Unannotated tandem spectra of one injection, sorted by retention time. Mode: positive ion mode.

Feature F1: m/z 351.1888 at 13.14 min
351.1931 100
252.1199 96
234.1091 4
139.0373 3
81.0347 6

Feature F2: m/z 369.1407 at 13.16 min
209.0389 27
176.0763 100
121.0624 83

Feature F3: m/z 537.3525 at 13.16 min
504.1190 16
416.0276 7
341.0240 16
298.0892 12
282.0620 13
282.0447 45
281.0445 33
279.1084 9
279.0951 45
279.0840 45
265.0115 35
259.1995 100
249.9856 8
213.1645 8
207.0390 13
201.0400 10
185.1580 11
160.1273 5
146.1173 22
86.0986 19
74.0506 8
72.0815 6

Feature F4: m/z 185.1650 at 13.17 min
170.0751 12
169.0692 78
168.0905 24
168.0750 72
167.0802 24
144.0826 100
142.0597 22
141.0690 82
130.0686 21
84.9588 34
72.9400 16
70.9452 23
58.9458 21
57.9376 63

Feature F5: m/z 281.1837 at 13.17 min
281.1872 100
248.9862 35
217.0847 11
191.0022 19
180.9006 10
164.9038 13
152.9581 3
151.0308 35
150.0293 19
149.0214 21
56.9695 7

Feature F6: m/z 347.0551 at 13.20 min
303.1693 11
301.1532 33
231.1165 10
170.9932 25
154.0878 100
136.0781 11
126.0925 57
120.0802 66
87.0874 6
84.0401 3
72.0832 5

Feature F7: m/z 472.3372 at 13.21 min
454.1831 5
283.0544 11
259.2102 21
214.1405 100
160.1293 11
142.0851 44
86.0950 24

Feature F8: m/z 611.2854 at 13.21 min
611.2777 11
575.3336 12
575.3094 72
573.3065 48
401.9908 26
401.9767 27
356.0760 100
355.0680 79
353.0936 72
327.9717 28
317.1167 16
315.1301 11
281.0558 20
279.0658 45
268.0046 16
267.0059 23
259.2029 42
243.0795 15
239.0672 21
222.0811 14
221.0811 16
73.0485 12

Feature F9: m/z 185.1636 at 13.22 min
170.0830 35
169.0762 30
168.0821 69
167.0729 87
167.0624 26
144.0802 100
143.0694 60
142.0683 32
140.0519 16
139.0500 32
128.0614 53
116.0542 7
115.0537 36
98.9586 27
84.9592 12
77.0404 18
58.9431 26
57.9368 46
53.9442 25

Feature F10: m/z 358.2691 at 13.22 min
341.0964 9
312.2162 6
282.1255 3
245.1865 18
227.1696 20
199.1788 93
160.1337 3
152.0633 2
86.0985 100
69.0736 5

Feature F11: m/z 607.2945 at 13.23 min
607.3005 42
571.3339 16
463.1868 2
349.2113 10
349.1015 100
331.0955 4
331.0800 18
275.0616 51
260.0222 5
72.0804 15

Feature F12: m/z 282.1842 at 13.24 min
282.1827 66
194.0966 9
191.0084 3
156.0746 57
110.0728 100
95.0585 15
94.0793 6
93.0450 8
84.9559 6
83.0626 31
57.0772 7

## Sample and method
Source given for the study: vinegar
Acquired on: Agilent 5977B,  TripleTOF5600
Material: commercial vinegar
Study: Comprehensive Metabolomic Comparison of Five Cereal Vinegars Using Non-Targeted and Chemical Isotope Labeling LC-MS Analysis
